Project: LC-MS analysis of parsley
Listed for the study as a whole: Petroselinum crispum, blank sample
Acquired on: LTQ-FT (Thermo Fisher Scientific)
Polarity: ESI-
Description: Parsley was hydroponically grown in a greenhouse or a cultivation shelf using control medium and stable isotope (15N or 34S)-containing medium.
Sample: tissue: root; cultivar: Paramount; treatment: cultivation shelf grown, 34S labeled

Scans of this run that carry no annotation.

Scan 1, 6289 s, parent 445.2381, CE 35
381.1046:100
401.4400:12
427.2249:11
407.4683:10
399.0753:9
409.4724:7
383.6969:6
373.3298:5
293.3115:4
400.8392:4
413.1325:4
426.5193:3
371.3909:3
411.3347:3

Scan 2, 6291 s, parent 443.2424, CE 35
387.2296:100
407.3904:78
371.2791:76
425.3555:75
399.2082:71
381.4105:70
389.3867:48
375.7797:44
399.9217:39
398.4543:38
293.0390:36
411.2281:35
403.3348:33
424.3082:33

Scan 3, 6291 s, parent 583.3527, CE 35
565.8504:100
566.7554:42
519.4073:35
529.3979:33
261.1052:33
341.1860:31
429.4929:29
538.2229:28
418.4033:25
539.0834:25
527.3365:24
240.8760:23
563.2877:23
509.9572:22

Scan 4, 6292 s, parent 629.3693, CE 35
611.4845:100

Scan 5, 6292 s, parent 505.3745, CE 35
459.4923:100
461.2696:5
489.3316:3
487.5504:3

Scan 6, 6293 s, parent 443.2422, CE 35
399.4698:100
407.3757:64
353.2368:43
425.3523:42
277.2766:31
437.2690:24
397.4046:20
261.2478:19
439.4704:18
400.4159:17
381.4644:14
411.3577:14
130.9038:13
337.0278:12

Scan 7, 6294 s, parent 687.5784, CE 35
641.8240:100
281.3385:3
629.6223:2

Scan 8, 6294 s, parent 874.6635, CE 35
857.0739:100
857.9861:55
831.4003:44
687.8817:28
802.5720:27
779.7734:27
812.7339:22
815.5274:22
817.9744:17
606.0909:16
776.6018:16
828.6365:16
801.4995:13
839.5378:13

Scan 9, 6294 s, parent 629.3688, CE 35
611.4808:100

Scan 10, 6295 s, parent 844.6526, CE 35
781.1110:100
799.9109:14
827.7483:6
799.2134:6
827.0237:5
523.7498:5
640.2462:5
809.7274:4
746.0630:4
808.7735:3
637.7730:3
529.4348:3
828.5534:3
798.5885:3

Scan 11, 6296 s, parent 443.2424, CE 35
399.4718:100
425.0537:57
407.4631:54
387.2646:40
355.4410:33
395.1391:26
137.0378:11
314.0252:10
397.3946:10
243.2792:10
301.3421:9
388.6529:9
425.7953:9
339.0780:9

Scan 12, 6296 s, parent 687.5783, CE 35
641.7661:100
603.1567:2

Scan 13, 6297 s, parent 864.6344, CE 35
828.5841:100
424.5196:12
818.6158:6
456.5478:4
845.7205:3

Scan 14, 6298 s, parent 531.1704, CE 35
499.2707:100
463.3528:26
481.2521:22
437.3932:17
479.1923:17
447.2453:17
495.5875:15
338.3421:14
445.3685:13
313.1165:13
404.0820:12
462.3858:12
271.7214:10
513.6167:10

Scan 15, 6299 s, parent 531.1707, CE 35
499.2937:100
513.2729:76
337.3590:32
481.3683:31
502.9417:28
463.3351:25
477.4375:23
471.4179:19
485.1777:16
495.1965:15
469.2068:13
389.4207:12
487.5685:11
486.5380:11

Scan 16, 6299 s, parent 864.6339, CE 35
828.5905:100
455.5021:4
424.4963:4
456.4808:3
648.4399:3

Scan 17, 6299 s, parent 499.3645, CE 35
261.2485:100
243.1638:40
187.1326:24
481.5463:7
453.1419:6
480.7589:5
484.6680:4
168.9653:3
463.4425:3
455.2566:3
276.2751:2
482.9034:2

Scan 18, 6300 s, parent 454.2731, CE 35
408.3682:100
436.2579:4
395.4672:4

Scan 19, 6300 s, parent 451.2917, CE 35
405.4313:100
433.2516:6
389.2829:3
390.0705:2

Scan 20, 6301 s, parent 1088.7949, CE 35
1043.7096:100
1042.7837:79
758.3544:55
759.5897:44
712.5370:24
713.5558:19
411.4303:3
776.6705:2

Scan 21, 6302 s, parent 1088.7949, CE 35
1044.7969:100
760.6049:11
712.5385:6
759.5118:5
713.8488:5
1042.7095:3
535.1284:3
758.5380:2

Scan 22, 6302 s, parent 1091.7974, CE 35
1044.7306:100
1045.7913:68
760.5410:30
761.7678:19
759.4767:15
714.8351:5
1042.4512:4
715.6672:3

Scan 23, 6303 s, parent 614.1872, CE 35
514.2492:100
569.0714:46

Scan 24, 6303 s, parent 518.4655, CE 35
501.5567:100
493.1172:43
265.2548:35
503.5860:32
511.6077:27
475.3934:17
417.4557:17
263.8654:8

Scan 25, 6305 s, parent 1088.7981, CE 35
1043.7284:100
1045.7842:38
712.4404:21
759.4676:16
713.5124:11
758.5398:11
1016.3993:6

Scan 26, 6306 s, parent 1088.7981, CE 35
1044.4817:100
760.7267:68
777.9866:26
606.2374:26
714.6663:11
697.6248:11
759.7847:6

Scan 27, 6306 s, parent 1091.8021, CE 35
1045.6786:100
760.2956:57
1027.9391:52
1044.9628:28
999.3861:25
1046.3077:21

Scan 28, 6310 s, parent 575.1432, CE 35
531.2786:100
501.0794:21
530.6274:17
519.0818:5
457.2960:5

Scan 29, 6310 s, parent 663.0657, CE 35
617.1618:100

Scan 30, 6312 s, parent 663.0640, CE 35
617.1597:100

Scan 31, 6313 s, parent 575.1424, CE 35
531.1288:100
501.0668:25
530.4957:10
519.1984:8
457.2743:3
485.6566:3
528.7274:2
475.1470:2
551.6876:2
429.3674:2

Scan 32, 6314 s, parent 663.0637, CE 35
617.1186:100

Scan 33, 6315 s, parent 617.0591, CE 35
485.0510:100
269.0994:47
425.0725:21
395.1171:18
497.2279:16
397.1187:14
467.2452:13
347.1266:13
573.7971:12
585.2536:12
383.1717:11
598.7691:10
570.8108:10
587.2010:10

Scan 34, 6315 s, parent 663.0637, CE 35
618.1890:100
617.4456:38
640.5490:7
620.3014:6
619.3165:4
641.5429:4
574.9575:3
631.6292:2

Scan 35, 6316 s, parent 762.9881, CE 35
717.0329:100
670.9659:21
745.0682:6
689.1063:4
715.9288:4
662.1091:4
739.7675:3
718.0695:3
640.8622:3
611.0771:3
696.4372:3
699.3286:2
690.4484:2

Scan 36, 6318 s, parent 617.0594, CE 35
485.0402:100
425.0484:24
269.1974:22
395.1957:12
382.8890:11
455.3119:11
467.2917:10
497.1232:10
397.2042:9
571.0071:8
572.7411:7
346.6948:7
607.9364:7
527.1579:6

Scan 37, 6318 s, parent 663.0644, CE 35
618.1451:100
617.1590:18
620.3607:7
619.2625:5
642.4380:3
641.4290:3

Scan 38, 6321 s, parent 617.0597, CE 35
485.2411:100
497.1569:35
395.1210:32
268.9896:26
594.6905:23
573.7169:23
425.1442:21
551.5314:21
383.0106:16
546.3909:16
484.5645:16
347.1143:14
598.6520:14
572.9417:13

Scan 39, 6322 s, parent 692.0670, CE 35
616.2906:100
674.0234:82
617.7092:44
618.4363:40
468.1743:22
659.8191:20
647.7255:18
422.1702:18
646.0466:17
395.9626:17
662.3861:16
648.4423:16
488.4344:16
674.7157:16

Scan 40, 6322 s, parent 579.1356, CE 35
285.1516:100
534.8337:14
557.2841:13
555.9512:13
533.0366:11
545.4474:9
542.1674:9
283.9113:8
507.6801:8
447.3312:7
311.9816:7
560.7626:6
552.5756:6
502.9580:5

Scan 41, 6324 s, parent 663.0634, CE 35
618.2366:100
619.9860:27
617.1741:26
634.0767:16
642.2361:8
631.4286:7
624.3756:7
620.8227:5
599.5209:5
654.9949:5
645.9156:5
588.7708:5
570.2509:4
593.2177:4

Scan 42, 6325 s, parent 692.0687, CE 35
616.1725:100
645.9634:59
669.5178:59
617.9620:57
670.3807:47
648.6614:45
381.9725:42
674.7592:36
421.9189:33
647.7941:32
617.1953:27
662.4139:25
615.2759:25
673.5142:23

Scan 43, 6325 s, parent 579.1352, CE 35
285.1051:100
447.3228:32
526.1267:28
534.7344:20
557.4675:19
560.7824:18
470.8007:16
548.6404:14
561.5560:14
533.5632:13
488.8502:12
383.3636:12
517.4518:11
429.3829:11

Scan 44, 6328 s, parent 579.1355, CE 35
285.0991:100
447.2546:35
569.7936:31
488.8088:17
540.4700:16
490.6855:13
551.8317:13
434.1975:12
534.8422:11
549.6559:9
532.6417:8
418.0534:7
461.0993:7
341.1539:6

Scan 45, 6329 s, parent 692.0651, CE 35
616.0999:100
669.2974:53
617.8830:50
673.6328:40
648.8631:34
653.6174:33
620.8089:33
677.6502:28
646.4927:26
543.1246:24
480.1104:24
630.7200:23
654.5866:22
645.7074:21

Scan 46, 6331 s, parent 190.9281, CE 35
146.8295:100
173.0399:3

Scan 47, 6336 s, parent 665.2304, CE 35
619.2783:100
620.7557:29
642.6504:16
621.7601:16
591.0095:15
613.1400:7
656.2429:7
649.4669:7
591.7397:7
641.7562:6
575.2294:6
633.7787:6
646.5081:5
202.8924:5

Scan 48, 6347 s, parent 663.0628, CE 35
617.1431:100
619.0550:11
640.1944:6
618.2128:5
589.1003:5
628.0400:4
645.1075:4
616.0483:4
562.0180:3
576.4698:2
591.0930:2
530.7637:2

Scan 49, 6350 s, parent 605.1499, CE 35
563.3008:100
269.0654:91
545.2851:56
473.2225:26
577.6403:15
561.9725:12
581.8339:11
557.1998:10
431.4929:10
560.4510:10
531.0666:8
563.9395:6
531.8929:5
579.0916:5

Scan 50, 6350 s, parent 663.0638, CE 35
617.1478:100
619.1066:13
616.4662:6
618.1302:6
640.1354:5
598.3568:4
640.9775:3
467.0425:3
588.6905:3
260.2850:3
631.9024:3
620.0979:3
609.0249:3

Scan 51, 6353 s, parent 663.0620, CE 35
617.1459:100
644.6968:5
574.8600:4
649.0893:3
615.9146:3
606.5367:3
620.7958:3
654.1363:3
589.5517:2
618.1486:2
638.7429:2

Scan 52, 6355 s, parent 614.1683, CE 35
494.1168:100
570.9713:89
507.9952:73
586.9869:72
590.5820:71
577.7374:51
546.3908:47
569.6149:43
540.7271:40
583.8522:35
595.4842:34
570.2581:33
553.5943:32
601.7997:31

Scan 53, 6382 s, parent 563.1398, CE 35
269.0479:100
431.2626:16
443.2001:6
311.1753:2

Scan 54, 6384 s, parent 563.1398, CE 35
269.1424:100
431.2437:23
443.3300:4
311.1118:4

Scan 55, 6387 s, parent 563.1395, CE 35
269.0817:100
431.3035:20
311.1212:3
443.2242:2

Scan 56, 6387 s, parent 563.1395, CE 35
269.0739:100
270.1568:71
432.2741:28
431.3082:11
520.9033:9
519.8528:8
311.0778:7
444.4350:7
292.8154:6
526.8016:5
517.7870:3
503.5013:3
466.6787:3
419.0876:3

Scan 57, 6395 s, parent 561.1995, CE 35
542.8613:100
524.6787:94
543.8620:87
538.6053:83
533.5469:78
515.9775:75
471.8321:62
487.9117:58
534.1583:52
317.1663:45
486.6944:45
464.4008:42
410.8666:38
517.9320:31
